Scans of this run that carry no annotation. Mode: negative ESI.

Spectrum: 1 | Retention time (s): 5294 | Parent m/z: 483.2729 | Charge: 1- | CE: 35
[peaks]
152.8865(6)
227.0463(5)
255.2537(100)
//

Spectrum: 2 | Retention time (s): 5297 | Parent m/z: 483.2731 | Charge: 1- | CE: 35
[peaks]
152.9443(5)
227.0325(4)
255.2196(100)
//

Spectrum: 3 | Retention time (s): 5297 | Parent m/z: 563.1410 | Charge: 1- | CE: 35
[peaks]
268.9953(100)
347.3196(11)
365.3978(10)
431.1928(18)
//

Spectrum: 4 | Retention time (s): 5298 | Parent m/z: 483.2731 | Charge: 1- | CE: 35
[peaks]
153.0297(6)
227.0073(7)
255.2724(65)
256.3052(100)
429.3235(4)
469.2642(9)
//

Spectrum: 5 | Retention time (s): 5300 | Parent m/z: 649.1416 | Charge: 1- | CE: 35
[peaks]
605.2164(100)
631.2787(8)
//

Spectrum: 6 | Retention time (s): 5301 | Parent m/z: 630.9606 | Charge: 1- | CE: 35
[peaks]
219.1624(12)
259.1809(8)
268.9764(9)
281.0065(49)
318.8046(6)
331.1749(41)
341.0068(6)
381.1237(52)
418.1877(7)
430.9841(33)
481.0154(12)
505.3630(11)
528.3298(16)
543.4921(7)
548.5236(6)
556.2200(17)
563.2093(100)
573.3565(9)
583.7985(11)
585.1918(34)
586.7152(27)
612.4089(10)
//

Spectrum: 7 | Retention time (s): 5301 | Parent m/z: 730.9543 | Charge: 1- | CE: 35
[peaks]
218.9586(29)
229.9223(37)
269.1893(46)
281.0549(100)
331.1302(34)
353.1537(66)
380.9128(23)
443.3102(19)
468.9618(52)
480.9025(37)
483.5671(83)
506.1321(39)
531.1548(90)
562.2019(25)
569.2188(27)
589.5226(26)
627.3436(20)
646.3141(19)
652.3334(33)
693.5066(40)
708.8773(31)
713.6522(40)
//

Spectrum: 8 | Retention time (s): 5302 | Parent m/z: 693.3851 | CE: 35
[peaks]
225.1202(16)
249.2879(12)
292.9389(5)
439.1813(6)
443.2180(24)
461.3426(100)
620.1915(6)
631.1497(5)
639.3013(4)
647.2377(10)
649.0710(8)
675.4918(12)
678.5878(5)
//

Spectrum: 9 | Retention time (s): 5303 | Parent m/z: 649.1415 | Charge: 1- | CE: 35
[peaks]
595.3134(6)
605.2263(100)
628.9102(5)
//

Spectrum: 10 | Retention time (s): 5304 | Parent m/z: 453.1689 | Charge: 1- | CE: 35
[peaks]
174.9828(100)
311.3326(7)
339.2900(18)
355.2958(45)
357.4410(5)
381.3755(5)
398.7997(18)
407.3197(46)
409.2809(5)
417.0229(9)
435.2852(12)
//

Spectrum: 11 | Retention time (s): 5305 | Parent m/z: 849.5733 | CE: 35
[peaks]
277.3446(46)
307.3813(100)
445.4946(8)
460.1854(6)
540.4088(11)
570.0408(5)
571.4284(7)
593.2186(12)
594.0222(7)
637.4619(13)
661.2082(7)
703.3098(8)
708.9358(9)
717.4689(12)
741.5347(6)
751.8195(5)
780.7131(7)
789.4395(11)
802.9638(32)
805.5505(9)
813.5991(6)
831.4666(15)
//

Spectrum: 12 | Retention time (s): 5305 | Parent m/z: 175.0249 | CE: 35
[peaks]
70.9931(6)
85.0327(5)
113.0738(7)
114.8892(100)
//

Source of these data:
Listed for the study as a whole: Petroselinum crispum, blank sample
Mass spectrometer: LTQ-FT (Thermo Fisher Scientific)
Run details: organism: Petroselinum crispum; cultivar: Paramount; tissue: shoot; treatment: greenhouse grown, 34S labeled
Dataset: LC-MS analysis of parsley
